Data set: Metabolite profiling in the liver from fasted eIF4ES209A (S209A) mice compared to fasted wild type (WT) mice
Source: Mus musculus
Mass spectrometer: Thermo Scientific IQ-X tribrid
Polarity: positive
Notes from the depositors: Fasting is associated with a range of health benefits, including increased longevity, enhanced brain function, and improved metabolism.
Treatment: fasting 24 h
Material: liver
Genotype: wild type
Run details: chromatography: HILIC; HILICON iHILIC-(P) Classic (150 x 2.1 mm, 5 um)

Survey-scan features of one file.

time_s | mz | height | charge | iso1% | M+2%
411 | 288.193 | 9.2e4 | - | - | -
411 | 378.213 | 7.4e4 | - | - | -
411 | 215.094 | 4.8e4 | - | - | -
411 | 235.081 | 4.7e4 | - | - | -
411 | 149.023 | 4.2e4 | - | - | -
411 | 722.700 | 4.1e4 | - | - | -
411 | 666.132 | 4.0e4 | - | - | -
411 | 212.080 | 3.9e4 | - | - | -
411 | 342.168 | 3.8e4 | - | - | -
411 | 138.066 | 3.8e4 | - | - | -
411 | 87.280 | 3.7e4 | - | - | -
411 | 722.867 | 3.2e4 | - | - | -
411 | 202.094 | 2.9e4 | - | - | -
411 | 158.081 | 2.7e4 | - | - | -
411 | 161.100 | 2.5e4 | - | - | -
413 | 364.197 | 4.0e5 | - | - | -
413 | 190.107 | 3.1e5 | 1 | 9 | -
413 | 246.181 | 2.4e5 | 1 | 10 | -
413 | 185.627 | 1.4e5 | - | - | -
413 | 99.055 | 9.9e4 | - | - | -
413 | 122.071 | 9.2e4 | - | - | -
413 | 220.064 | 8.7e4 | - | - | -
413 | 100.039 | 7.2e4 | - | - | -
413 | 344.089 | 7.2e4 | - | - | -
413 | 265.085 | 7.0e4 | - | - | -
413 | 76.039 | 6.2e4 | - | - | -
413 | 172.097 | 5.5e4 | - | - | -
413 | 224.151 | 4.9e4 | - | - | -
413 | 170.084 | 4.4e4 | - | - | -
413 | 192.123 | 3.8e4 | - | - | -
413 | 123.079 | 3.0e4 | - | - | -
413 | 97.040 | 3.0e4 | - | - | -
413 | 118.063 | 2.9e4 | - | - | -
413 | 296.126 | 2.9e4 | - | - | -
413 | 208.064 | 2.8e4 | - | - | -
413 | 867.238 | 2.8e4 | - | - | -
413 | 178.071 | 2.7e4 | - | - | -
413 | 358.163 | 2.6e4 | - | - | -
413 | 145.134 | 2.6e4 | - | - | -
414 | 229.118 | 3.3e5 | 1 | 10 | -
414 | 95.060 | 2.9e5 | - | - | -
414 | 306.155 | 2.3e5 | - | - | -
414 | 112.087 | 2.0e5 | - | - | -
414 | 88.076 | 1.6e5 | - | - | -
414 | 212.086 | 1.4e5 | - | - | -
414 | 245.075 | 1.4e5 | - | - | -
414 | 429.156 | 1.3e5 | - | - | -
414 | 359.204 | 1.1e5 | - | - | -
414 | 90.057 | 9.4e4 | - | - | -
414 | 318.166 | 9.1e4 | - | - | -
414 | 223.093 | 8.8e4 | - | - | -
414 | 276.155 | 6.7e4 | - | - | -
414 | 389.240 | 6.7e4 | - | - | -
414 | 866.839 | 6.2e4 | - | - | -
414 | 123.964 | 6.1e4 | - | - | -
414 | 245.107 | 5.9e4 | - | - | -
414 | 148.061 | 5.7e4 | - | - | -
414 | 158.118 | 5.4e4 | - | - | -
414 | 722.534 | 4.9e4 | - | - | -
414 | 126.066 | 4.8e4 | - | - | -
414 | 170.101 | 4.4e4 | - | - | -
414 | 108.056 | 4.1e4 | - | - | -
414 | 170.086 | 4.0e4 | - | - | -
414 | 236.073 | 3.9e4 | - | - | -
414 | 305.128 | 3.7e4 | - | - | -
414 | 97.076 | 3.6e4 | - | - | -
414 | 392.192 | 3.4e4 | - | - | -
414 | 198.209 | 3.4e4 | - | - | -
414 | 128.082 | 3.4e4 | - | - | -
414 | 235.064 | 3.2e4 | - | - | -
414 | 224.128 | 3.1e4 | - | - | -
414 | 164.071 | 3.1e4 | - | - | -
414 | 405.200 | 2.9e4 | - | - | -
414 | 246.134 | 2.8e4 | - | - | -
414 | 188.129 | 2.7e4 | - | - | -
416 | 203.139 | 3.4e5 | - | - | -
416 | 261.120 | 3.4e5 | - | - | -
416 | 130.123 | 1.4e5 | - | - | -
416 | 348.166 | 1.3e5 | - | - | -
416 | 110.071 | 1.2e5 | - | - | -
416 | 344.147 | 1.1e5 | - | - | -
416 | 218.103 | 1.0e5 | - | - | -
416 | 145.050 | 7.8e4 | - | - | -
416 | 150.058 | 7.8e4 | - | - | -
416 | 328.153 | 7.1e4 | - | - | -
416 | 374.158 | 7.1e4 | - | - | -
416 | 133.032 | 6.4e4 | - | - | -
416 | 127.039 | 5.7e4 | - | - | -
416 | 282.101 | 5.6e4 | - | - | -
416 | 722.366 | 5.1e4 | - | - | -
416 | 204.098 | 4.7e4 | - | - | -
416 | 370.198 | 4.2e4 | - | - | -
416 | 356.147 | 4.0e4 | - | - | -
416 | 395.162 | 4.0e4 | - | - | -
416 | 232.014 | 3.0e4 | - | - | -
416 | 237.911 | 3.0e4 | - | - | -
417 | 197.103 | 3.1e5 | - | - | -
417 | 297.112 | 1.5e5 | - | - | -
417 | 235.913 | 1.1e5 | - | - | -
417 | 200.092 | 9.0e4 | - | - | -
417 | 294.137 | 4.0e4 | - | - | -
417 | 216.087 | 3.8e4 | - | - | -
417 | 180.077 | 3.6e4 | - | - | -
417 | 116.143 | 3.3e4 | - | - | -
419 | 568.195 | 1.8e5 | 1 | 23 | -
419 | 233.915 | 1.3e5 | - | - | -
419 | 105.068 | 5.6e4 | - | - | -
419 | 578.207 | 4.9e4 | - | - | -
419 | 362.102 | 4.4e4 | - | - | -
419 | 207.019 | 2.8e4 | - | - | -
419 | 340.108 | 2.6e4 | - | - | -
420 | 176.128 | 3.7e5 | 1 | 8 | -
420 | 74.060 | 3.0e5 | 1 | 8 | -
420 | 104.074 | 1.1e5 | - | - | -
420 | 204.087 | 8.0e4 | - | - | -
420 | 704.148 | 4.2e4 | - | - | -
420 | 337.109 | 3.9e4 | - | - | -
420 | 174.113 | 3.0e4 | - | - | -
422 | 555.131 | 8.3e4 | - | - | -
422 | 329.102 | 6.2e4 | - | - | -
422 | 246.097 | 6.2e4 | - | - | -
422 | 229.085 | 4.8e4 | - | - | -
422 | 96.281 | 3.9e4 | - | - | -
422 | 96.283 | 3.8e4 | - | - | -
422 | 250.074 | 2.9e4 | - | - | -
422 | 251.069 | 2.4e4 | - | - | -
423 | 126.015 | 2.0e5 | - | - | -
423 | 126.031 | 1.7e5 | - | - | -
423 | 495.110 | 1.6e5 | - | - | -
423 | 171.077 | 6.6e4 | - | - | -
423 | 805.159 | 4.3e4 | - | - | -
423 | 251.061 | 3.7e4 | - | - | -
425 | 233.113 | 3.9e5 | 1 | 8 | -
425 | 189.087 | 2.4e5 | - | - | -
425 | 689.587 | 2.2e5 | 1 | 23 | -
425 | 813.603 | 2.2e5 | 1 | 61 | 19
425 | 697.102 | 2.0e5 | 2 | 53 | -
425 | 245.080 | 1.9e5 | - | - | -
425 | 342.132 | 1.1e5 | - | - | -
425 | 294.118 | 1.0e5 | - | - | -
425 | 630.075 | 9.8e4 | - | - | -
425 | 523.048 | 9.2e4 | - | - | -
425 | 620.124 | 8.5e4 | - | - | -
425 | 759.609 | 8.3e4 | - | - | -
425 | 768.623 | 7.5e4 | 2 | 150 | -
425 | 84.044 | 7.2e4 | - | - | -
425 | 884.623 | 7.1e4 | 2 | 83 | -
425 | 745.139 | 6.3e4 | - | - | -
425 | 947.130 | 5.7e4 | - | - | -
425 | 126.395 | 5.7e4 | - | - | -
425 | 125.651 | 5.7e4 | - | - | -
425 | 893.137 | 5.6e4 | - | - | -
425 | 939.616 | 5.2e4 | - | - | -
425 | 938.617 | 4.8e4 | - | - | -
425 | 870.153 | 4.6e4 | - | - | -
425 | 751.597 | 4.3e4 | - | - | -
425 | 822.616 | 4.1e4 | - | - | -
425 | 255.028 | 4.1e4 | - | - | -
425 | 349.080 | 4.0e4 | - | - | -
425 | 190.071 | 3.6e4 | - | - | -
425 | 831.629 | 3.1e4 | - | - | -
425 | 121.062 | 3.0e4 | - | - | -
425 | 393.079 | 3.0e4 | - | - | -
425 | 125.266 | 3.0e4 | - | - | -
425 | 648.063 | 3.0e4 | - | - | -
425 | 83.455 | 2.9e4 | - | - | -
425 | 97.347 | 2.9e4 | - | - | -
425 | 712.154 | 2.6e4 | - | - | -
426 | 284.080 | 4.1e5 | 1 | 14 | 7
426 | 148.004 | 2.8e5 | - | - | -
426 | 688.588 | 2.7e5 | - | - | -
426 | 768.122 | 1.7e5 | 1 | 67 | -
426 | 699.107 | 1.5e5 | 1 | 20 | -
426 | 518.092 | 1.4e5 | - | - | -
426 | 388.174 | 1.3e5 | - | - | -
426 | 824.122 | 1.1e5 | - | - | -
426 | 822.116 | 1.1e5 | - | - | -
426 | 689.089 | 1.0e5 | 1 | 58 | -
426 | 148.097 | 1.0e5 | - | - | -
426 | 823.114 | 9.3e4 | - | - | -
426 | 915.207 | 9.2e4 | - | - | -
426 | 814.103 | 8.9e4 | 2 | 148 | -
426 | 876.611 | 8.1e4 | - | - | -
426 | 773.077 | 7.4e4 | - | - | -
426 | 505.059 | 6.7e4 | - | - | -
426 | 428.037 | 5.3e4 | - | - | -
426 | 823.616 | 3.7e4 | - | - | -
426 | 159.113 | 3.7e4 | - | - | -
426 | 450.257 | 3.7e4 | - | - | -
426 | 130.022 | 3.6e4 | - | - | -
426 | 83.456 | 3.2e4 | - | - | -
426 | 80.964 | 2.8e4 | - | - | -
426 | 97.345 | 2.8e4 | - | - | -
428 | 665.179 | 3.1e5 | 1 | 21 | 21
428 | 215.103 | 1.7e5 | - | - | -
428 | 227.103 | 1.6e5 | - | - | -
428 | 790.193 | 1.4e5 | - | - | -
428 | 949.137 | 1.3e5 | 1 | 37 | -
428 | 72.534 | 1.1e5 | - | - | -
428 | 72.533 | 1.1e5 | - | - | -
